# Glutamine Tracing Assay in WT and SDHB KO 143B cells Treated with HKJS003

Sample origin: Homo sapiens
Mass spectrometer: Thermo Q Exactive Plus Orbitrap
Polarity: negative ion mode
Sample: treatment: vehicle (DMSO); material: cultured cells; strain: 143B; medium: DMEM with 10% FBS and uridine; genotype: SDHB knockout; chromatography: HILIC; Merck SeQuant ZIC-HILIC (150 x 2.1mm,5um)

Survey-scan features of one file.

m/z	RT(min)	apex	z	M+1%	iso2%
258.015	7.04	6.7e4	-	-	-
198.954	7.04	6.2e4	-	-	-
168.049	7.04	5.4e4	-	-	-
360.131	7.04	1.0e5	1	11	-
174.954	7.06	6.3e4	-	-	-
162.959	7.09	1.6e5	-	-	-
126.055	7.09	8.0e4	-	-	-
165.019	7.09	6.0e4	-	-	-
169.086	7.09	5.8e4	-	-	-
122.966	7.11	6.7e4	-	-	-
180.957	7.11	5.5e4	-	-	-
188.939	7.11	5.4e4	-	-	-
206.046	7.11	5.3e4	-	-	-
155.036	7.14	6.6e4	-	-	-
212.057	7.14	6.2e4	-	-	-
228.932	7.14	6.0e4	-	-	-
182.046	7.14	5.8e4	-	-	-
242.052	7.16	3.9e5	-	-	-
194.939	7.16	8.1e4	-	-	-
167.057	7.16	7.5e4	-	-	-
151.039	7.16	6.8e4	-	-	-
203.057	7.16	6.4e4	-	-	-
173.118	7.16	5.9e4	-	-	-
491.233	7.16	5.8e4	1	28	-
94.992	7.16	5.7e4	-	-	-
172.051	7.16	5.7e4	-	-	-
505.249	7.16	5.6e4	1	24	-
219.088	7.16	5.5e4	-	-	-
74.992	7.19	1.2e5	-	-	-
91.039	7.19	7.3e4	-	-	-
188.093	7.19	6.8e4	-	-	-
185.046	7.19	6.6e4	-	-	-
148.062	7.19	6.4e4	-	-	-
144.110	7.19	5.8e4	-	-	-
132.039	7.19	5.8e4	-	-	-
170.046	7.19	5.5e4	-	-	-
90.970	7.19	5.5e4	-	-	-
147.055	7.19	5.3e4	-	-	-
101.023	7.21	3.7e5	-	-	-
153.016	7.21	1.4e5	-	-	-
220.007	7.21	7.4e4	-	-	-
139.014	7.21	6.9e4	-	-	-
176.057	7.21	6.3e4	-	-	-
145.086	7.21	6.2e4	-	-	-
403.556	7.21	5.8e4	1	13	-
113.023	7.23	4.1e5	-	-	-
71.013	7.23	3.4e5	-	-	-
162.040	7.23	7.6e4	-	-	-
322.083	7.26	1.7e5	-	-	-
368.109	7.28	2.1e5	-	-	-
255.822	7.28	2.0e5	-	-	-
257.819	7.28	1.8e5	-	-	-
259.816	7.28	7.7e4	-	-	-
256.059	7.28	6.2e4	-	-	-
221.997	7.28	6.0e4	-	-	-
119.946	7.28	5.8e4	-	-	-
98.966	7.31	4.0e5	-	-	-
366.109	7.31	3.8e5	-	-	-
169.833	7.31	2.0e5	-	-	-
143.034	7.31	1.6e5	-	-	-
167.836	7.31	1.3e5	-	-	-
125.023	7.31	5.8e4	-	-	-
161.045	7.33	4.1e5	-	-	-
201.802	7.33	3.8e5	-	-	-
173.092	7.33	2.9e5	-	-	-
164.835	7.33	2.6e5	-	-	-
171.831	7.33	1.0e5	-	-	-
170.832	7.33	9.4e4	-	-	-
293.011	7.33	6.5e4	-	-	-
97.028	7.33	6.2e4	-	-	-
224.980	7.33	6.1e4	-	-	-
137.046	7.33	6.0e4	-	-	-
279.039	7.33	5.9e4	-	-	-
136.862	7.33	5.8e4	-	-	-
258.982	7.35	4.8e5	1	11	94
240.089	7.35	3.2e5	-	-	-
136.891	7.35	2.6e5	-	-	-
196.062	7.35	1.2e5	-	-	-
117.020	7.35	1.2e5	-	-	-
107.037	7.35	1.1e5	-	-	-
153.868	7.35	7.6e4	-	-	-
139.014	7.35	6.9e4	-	-	-
168.835	7.35	6.5e4	-	-	-
149.035	7.35	6.4e4	-	-	-
115.029	7.35	6.1e4	-	-	-
227.069	7.35	5.5e4	-	-	-
102.055	7.38	2.1e5	-	-	-
166.012	7.38	1.9e5	-	-	-
471.079	7.38	1.3e5	1	18	-
135.894	7.38	9.1e4	-	-	-
335.050	7.38	8.2e4	-	-	-
470.083	7.38	6.9e4	-	-	-
383.115	7.38	6.1e4	-	-	-
284.031	7.38	5.9e4	-	-	-
378.098	7.38	2.1e5	1	13	-
305.045	7.38	2.1e5	1	14	-
310.062	7.38	1.4e5	-	-	-
252.884	7.38	5.6e4	-	-	-
168.018	7.40	1.4e5	-	-	-
144.029	7.40	1.0e5	-	-	-
